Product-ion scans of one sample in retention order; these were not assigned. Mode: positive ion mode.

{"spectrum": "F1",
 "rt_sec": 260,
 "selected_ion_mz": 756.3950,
 "peaks": [[150.0858, 92], [175.1017, 106], [180.0935, 90], [222.1315, 87], [273.1577, 285], [275.1742, 111], [283.1864, 79], [293.1138, 84], [313.2350, 95], [331.1718, 106], [342.2484, 84], [343.1729, 95], [345.1788, 174], [390.1741, 79], [402.1901, 100], [416.2154, 100], [422.2425, 87], [433.0349, 79], [468.2436, 282], [580.5021, 82], [754.3644, 187], [756.3976, 1000]]}

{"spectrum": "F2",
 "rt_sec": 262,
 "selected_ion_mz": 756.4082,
 "peaks": [[150.0684, 105], [150.0917, 126], [188.1392, 94], [251.1655, 86], [273.1595, 169], [344.1310, 89], [395.2322, 83], [404.0168, 91], [411.2232, 115], [468.2574, 99], [499.2126, 89], [505.2501, 105], [554.1408, 86], [559.3224, 102], [572.9502, 99], [593.3448, 91], [603.8583, 91], [619.2064, 89], [731.9382, 99], [748.3367, 91], [752.3448, 99], [756.4000, 1000]]}

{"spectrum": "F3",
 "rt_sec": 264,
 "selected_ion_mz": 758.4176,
 "peaks": [[166.0835, 96], [184.0723, 102], [194.9559, 88], [208.1088, 105], [225.0116, 99], [241.0586, 108], [258.1535, 111], [272.1827, 96], [275.1793, 178], [287.1132, 114], [338.4195, 94], [346.1976, 94], [390.1498, 99], [439.2382, 146], [447.1100, 96], [447.2107, 94], [456.2913, 91], [515.3051, 208], [658.3300, 96], [700.9285, 88], [756.3929, 126], [758.4102, 1000]]}

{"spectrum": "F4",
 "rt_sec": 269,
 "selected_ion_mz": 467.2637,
 "peaks": [[143.0824, 128], [155.0830, 352], [183.1168, 266], [190.0936, 138], [203.1058, 461], [206.1270, 126], [207.1169, 140], [209.1356, 263], [219.1323, 155], [223.1459, 158], [233.1335, 325], [245.1532, 852], [251.1448, 591], [252.1475, 170], [269.1541, 1000], [273.1469, 581], [287.1595, 192], [297.1485, 328], [298.1553, 140], [315.1522, 419], [316.1664, 160], [333.1734, 199]]}

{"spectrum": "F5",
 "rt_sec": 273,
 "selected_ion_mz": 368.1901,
 "peaks": [[86.0103, 58], [91.0535, 126], [93.0676, 56], [116.0691, 107], [130.0778, 73], [132.0115, 182], [133.0291, 58], [133.0970, 56], [147.1179, 79], [148.0528, 66], [187.1475, 81], [247.1688, 105], [262.1643, 58], [264.1678, 55], [301.1211, 55], [308.1704, 152], [322.1866, 96], [324.7995, 70], [334.1171, 60], [336.2102, 56], [353.2496, 130], [368.1917, 1000]]}

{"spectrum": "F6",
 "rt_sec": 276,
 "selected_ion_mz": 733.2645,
 "peaks": [[89.0600, 101], [110.0707, 95], [164.1067, 115], [178.1163, 104], [208.0543, 101], [241.1729, 89], [298.1856, 118], [326.1153, 133], [375.1521, 112], [375.7772, 101], [385.0912, 148], [559.1392, 98], [560.8052, 92], [561.0451, 89], [588.5287, 98], [628.1876, 107], [647.2141, 98], [660.3309, 109], [675.7548, 92], [685.8054, 89], [731.4178, 107], [733.2699, 1000]]}

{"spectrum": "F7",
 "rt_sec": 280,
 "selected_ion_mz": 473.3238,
 "peaks": [[89.0590, 91], [98.9778, 81], [133.0921, 159], [166.1004, 84], [201.1715, 113], [221.1390, 152], [237.1820, 91], [245.7935, 97], [250.0803, 84], [263.1092, 84], [328.2251, 84], [341.0596, 104], [354.7133, 104], [372.6726, 87], [374.8699, 110], [386.1951, 104], [397.6924, 113], [421.2678, 123], [431.1225, 97], [459.2663, 97], [465.2050, 117], [473.3177, 1000]]}

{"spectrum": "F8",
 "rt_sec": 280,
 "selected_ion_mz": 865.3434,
 "peaks": [[91.0728, 100], [185.0251, 97], [193.0506, 171], [212.1361, 100], [251.0798, 100], [299.0714, 97], [352.0759, 143], [386.0889, 97], [401.1184, 81], [463.1206, 90], [469.2708, 90], [493.2019, 93], [499.2090, 81], [578.2132, 131], [638.3184, 81], [666.5212, 103], [700.3259, 81], [771.3495, 81], [821.3409, 84], [834.4382, 84], [862.3973, 84], [865.3541, 1000]]}

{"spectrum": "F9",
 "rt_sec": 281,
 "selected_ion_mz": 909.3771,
 "peaks": [[121.0059, 66], [193.1142, 69], [247.1702, 60], [275.0992, 66], [385.0876, 76], [386.0952, 76], [398.9729, 66], [429.1180, 62], [451.3483, 55], [487.2369, 76], [502.6704, 55], [598.1598, 69], [710.9198, 66], [730.4712, 76], [753.2439, 62], [777.6784, 112], [869.0786, 62], [877.5465, 64], [905.4135, 101], [905.4960, 62], [906.4064, 57], [909.3687, 1000]]}

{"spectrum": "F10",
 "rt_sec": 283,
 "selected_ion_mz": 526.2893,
 "peaks": [[157.0942, 330], [166.0883, 238], [173.0865, 275], [192.0981, 238], [237.0968, 229], [261.1542, 275], [296.1031, 339], [312.1156, 294], [341.9935, 257], [383.0994, 238], [388.2393, 367], [400.1689, 367], [402.0287, 312], [414.1063, 248], [427.1254, 257], [427.3260, 294], [432.7825, 275], [443.9445, 275], [482.4738, 284], [488.1295, 266], [524.7534, 422], [526.2857, 1000]]}

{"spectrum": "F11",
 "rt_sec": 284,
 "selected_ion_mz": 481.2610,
 "peaks": [[131.0845, 48], [141.0638, 50], [159.0943, 68], [195.0615, 54], [199.1107, 58], [213.0129, 52], [217.0451, 66], [272.0247, 54], [287.1322, 52], [287.1500, 58], [308.6960, 83], [309.0647, 54], [324.1420, 50], [334.1393, 56], [397.6971, 50], [425.1466, 64], [435.2654, 66], [439.0850, 50], [451.7245, 54], [457.2491, 54], [479.3707, 50], [481.2644, 1000]]}

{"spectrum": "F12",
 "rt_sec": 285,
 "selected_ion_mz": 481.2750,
 "peaks": [[117.0702, 711], [132.0733, 733], [132.9010, 689], [135.1185, 733], [156.0745, 644], [159.1180, 800], [215.1266, 622], [269.1533, 1000], [282.8671, 644], [311.1371, 689], [316.2417, 934], [330.8440, 689], [337.2174, 689], [346.0646, 622], [377.3104, 934], [381.1489, 644], [392.1833, 689], [411.2588, 822], [414.8319, 689], [428.2081, 711], [434.6811, 644], [479.0215, 711]]}

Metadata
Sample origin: Homo sapiens
Mass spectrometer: maXis impact HD
Preparation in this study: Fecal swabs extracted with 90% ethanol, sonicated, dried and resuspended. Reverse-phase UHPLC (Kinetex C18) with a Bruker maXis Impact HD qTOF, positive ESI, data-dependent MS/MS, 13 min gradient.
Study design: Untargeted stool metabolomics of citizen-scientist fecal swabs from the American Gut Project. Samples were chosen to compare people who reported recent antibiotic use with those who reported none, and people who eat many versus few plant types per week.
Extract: 90% ethanol-water
Material: stool (fecal swab)
Method: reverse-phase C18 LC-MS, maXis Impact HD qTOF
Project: American Gut Phase 1 - Metabolomics
Keywords: human, stool, fecal, metabolome
